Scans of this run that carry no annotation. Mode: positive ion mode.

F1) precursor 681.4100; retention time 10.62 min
649.2242   100; 663.3450   78; 637.3040   40; 605.0964   37; 643.2383   32; 671.8707   22; 607.3160   17; 591.2478   16; 631.3257   15; 659.6322   15; 664.7936   14; 638.4932   13; 413.2584   13; 561.3006   13

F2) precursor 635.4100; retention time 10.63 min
603.3020   100; 617.4039   68; 591.2116   65; 618.8080   24; 599.3575   21; 575.4036   18; 507.2042   17; 604.2695   16; 559.0587   16; 573.3685   15; 577.0424   15; 561.3148   15; 547.6016   14; 523.2635   13

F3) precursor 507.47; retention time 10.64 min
475.2398   100; 489.2719   58; 463.1978   53; 445.2115   26; 490.3434   22; 447.3619   21; 431.2850   21; 448.8649   17; 476.3406   16; 471.3927   14; 433.2850   13; 379.2486   12; 464.3680   10; 293.2571   9

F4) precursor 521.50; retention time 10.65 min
489.3312   100; 503.2946   55; 477.3339   33; 490.3129   26; 461.3334   24; 504.2050   20; 393.2520   20; 447.1575   20; 459.3513   19; 478.4177   14; 485.2901   13; 445.0034   12; 460.4389   10; 463.2958   8

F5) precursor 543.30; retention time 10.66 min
511.3843   100; 499.2778   89; 525.3880   83; 466.8713   52; 507.5214   45; 415.4124   28; 483.3621   25; 455.3789   21; 534.3268   21; 467.5510   20; 469.2982   19; 510.6024   16; 484.5925   14; 423.3300   13

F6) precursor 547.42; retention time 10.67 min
503.1376   100; 515.3143   95; 488.9183   60; 529.3829   57; 487.3859   20; 530.3220   20; 419.4886   17; 471.3917   17; 516.3611   16; 485.3007   14; 502.3469   13; 511.3991   11; 335.1758   10; 538.9444   10

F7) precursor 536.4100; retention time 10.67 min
519.1990   100; 281.0808   95; 518.5079   91; 503.1094   68; 504.2717   57; 505.3478   55; 491.9987   30; 477.2729   27; 493.3822   22; 409.3338   18; 476.4297   17; 463.2580   17; 501.1603   13; 299.0225   10

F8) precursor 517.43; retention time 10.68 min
485.3472   100; 473.2540   67; 499.2687   59; 486.3534   27; 474.3265   22; 457.4103   22; 305.2446   22; 441.0925   18; 500.3156   18; 455.0394   18; 303.2535   18; 481.3105   17; 389.3385   15; 458.4542   15

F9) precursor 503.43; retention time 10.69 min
471.3578   100; 485.3552   90; 459.3909   74; 427.2940   30; 375.2437   30; 472.3232   28; 415.2629   25; 467.3484   22; 486.4944   20; 443.1448   19; 429.3619   19; 465.1581   18; 460.4361   16; 441.3305   13

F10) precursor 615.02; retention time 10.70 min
583.4193   100; 582.3664   67; 596.5005   62; 597.3550   54; 487.4589   32; 540.4503   29; 539.3563   29; 571.2861   29; 570.5671   29; 486.8512   29; 579.4791   28; 598.7460   26; 538.3808   26; 557.4275   25

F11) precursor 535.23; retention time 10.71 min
503.3134   100; 517.3513   55; 491.0667   46; 461.3757   20; 499.4389   19; 475.2831   16; 516.3084   16; 502.3126   15; 473.3534   14; 407.4036   13; 459.3414   13; 429.2221   11; 505.2191   11; 323.1168   8

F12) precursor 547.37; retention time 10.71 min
503.0466   100; 515.2580   71; 488.8251   50; 529.3915   47; 471.2352   23; 485.4589   19; 487.4048   17; 511.1526   15; 530.4599   13; 419.3597   12; 459.3751   10; 473.2700   9; 531.5125   9; 504.2440   7

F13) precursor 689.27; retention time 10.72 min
657.3086   100; 671.4574   89; 645.1153   55; 656.4454   44; 644.4484   27; 650.7916   18; 475.1650   17; 658.6038   16; 561.4088   16; 659.5469   15; 630.7382   14; 627.6042   14; 670.7334   13; 679.8093   12

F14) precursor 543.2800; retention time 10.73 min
511.2573   100; 525.4384   46; 499.3206   45; 466.9257   25; 534.1956   21; 483.2997   18; 510.4838   15; 455.2585   15; 485.1392   14; 507.4302   13; 469.4097   13; 524.7451   12; 505.1985   11; 480.8521   10

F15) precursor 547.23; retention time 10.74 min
503.0307   100; 489.0032   78; 529.3087   78; 515.3986   67; 487.4612   17; 471.2225   17; 419.3658   15; 514.3856   14; 511.3589   12; 528.3170   11; 474.5041   11; 485.3298   10; 517.3464   9; 530.8317   9

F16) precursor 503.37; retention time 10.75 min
471.2450   100; 485.2463   65; 459.2385   50; 441.3407   22; 427.1208   20; 472.2636   20; 375.3767   16; 467.3682   14; 443.3091   14; 415.2654   11; 429.3711   9; 281.1347   9; 486.4239   9; 291.3117   7

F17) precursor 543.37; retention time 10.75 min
511.3236   100; 525.3299   67; 499.4555   40; 415.3332   39; 481.1353   38; 467.0233   37; 505.4669   17; 526.4659   17; 513.3894   15; 485.2490   15; 507.3812   15; 527.3539   13; 498.8455   13; 483.3047   12

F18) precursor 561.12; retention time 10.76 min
529.3414   100; 543.3852   93; 528.6588   79; 517.3901   55; 542.3476   40; 433.3306   38; 525.4166   34; 487.2719   28; 501.2752   25; 516.4684   22; 499.3176   20; 498.5523   19; 502.5737   17; 475.4809   16

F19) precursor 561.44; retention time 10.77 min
529.3237   100; 543.2766   72; 517.3270   33; 544.2706   20; 485.2102   18; 433.2612   17; 530.3340   14; 501.3091   13; 518.2944   10; 523.4041   10; 499.4936   9; 503.3243   9; 500.5402   8; 474.2726   7

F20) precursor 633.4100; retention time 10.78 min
601.3976   100; 615.3704   44; 589.2234   36; 574.8052   22; 557.0248   20; 505.4142   18; 602.5024   14; 559.2392   12; 560.2556   12; 545.2405   12; 616.4181   12; 421.2313   12; 571.1620   10; 597.5141   10

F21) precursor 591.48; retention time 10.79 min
559.2784   100; 573.3260   50; 547.3166   37; 560.2755   28; 574.3871   25; 515.2790   22; 463.3687   18; 377.1182   16; 533.1295   16; 517.4109   15; 555.3212   15; 379.0842   14; 503.4091   12; 548.5198   12

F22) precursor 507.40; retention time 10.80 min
475.2870   100; 489.2710   50; 463.3802   31; 447.2906   20; 476.3166   20; 449.0926   15; 379.2563   15; 431.1496   14; 445.3283   13; 490.2671   11; 295.2443   10; 419.3039   10; 433.4403   9; 477.4455   8

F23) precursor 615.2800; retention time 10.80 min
583.4005   100; 597.2435   76; 571.0601   65; 539.1708   33; 582.6442   28; 487.4723   21; 577.0351   20; 553.4033   19; 592.7151   16; 535.4230   16; 540.7009   16; 486.8146   15; 606.5192   14; 527.3931   14

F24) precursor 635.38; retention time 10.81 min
603.2790   100; 617.4412   62; 591.1414   36; 559.1078   34; 599.4318   22; 573.3525   20; 604.3337   19; 423.1653   19; 597.0401   18; 413.4020   18; 575.4993   17; 561.4272   14; 618.5861   14; 577.1379   13

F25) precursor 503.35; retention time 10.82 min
471.2219   100; 459.2907   60; 485.3006   57; 375.3480   28; 443.3256   19; 281.2057   15; 467.2863   14; 427.2476   13; 415.2021   13; 441.3035   12; 486.2547   12; 289.1561   10; 472.2952   10; 487.0820   10

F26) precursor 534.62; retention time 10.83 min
503.2999   100; 517.3181   58; 502.2244   57; 516.2402   50; 490.3242   36; 491.2176   29; 407.3536   27; 489.5414   22; 505.3513   21; 475.3844   21; 473.3222   20; 461.4204   19; 460.2293   15; 472.3978   15

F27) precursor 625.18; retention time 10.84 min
593.3917   100; 413.3275   65; 592.5561   59; 607.3957   44; 549.0984   43; 581.4811   31; 496.9951   29; 589.4633   24; 606.4268   22; 565.3957   21; 609.0999   18; 563.5194   17; 551.3434   16; 537.3804   15

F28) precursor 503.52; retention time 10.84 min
471.2359   100; 485.3913   86; 459.2834   69; 472.2500   33; 486.3179   32; 427.2884   32; 460.3337   22; 467.2443   20; 443.4056   20; 429.2791   19; 401.4437   17; 441.2343   17; 375.3238   15; 444.9783   14

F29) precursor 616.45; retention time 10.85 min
598.3542   100; 584.3362   80; 599.3600   50; 572.4062   44; 585.2472   41; 540.1119   39; 571.5659   36; 573.4733   26; 578.2522   24; 600.4824   22; 531.4267   18; 488.1832   15; 557.5344   14; 556.1323   13

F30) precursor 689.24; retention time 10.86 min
657.4584   100; 671.4863   66; 645.2346   59; 656.4213   51; 670.6532   43; 629.3996   39; 613.3843   39; 477.1704   33; 650.2237   27; 630.7089   23; 475.2432   22; 527.2072   20; 651.2361   19; 655.4578   18

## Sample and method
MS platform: LTQ XL
Run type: blank
Method: LTQ XL
Project: SIO Pierwater Marine DOM extract by PPL Resin
Accession: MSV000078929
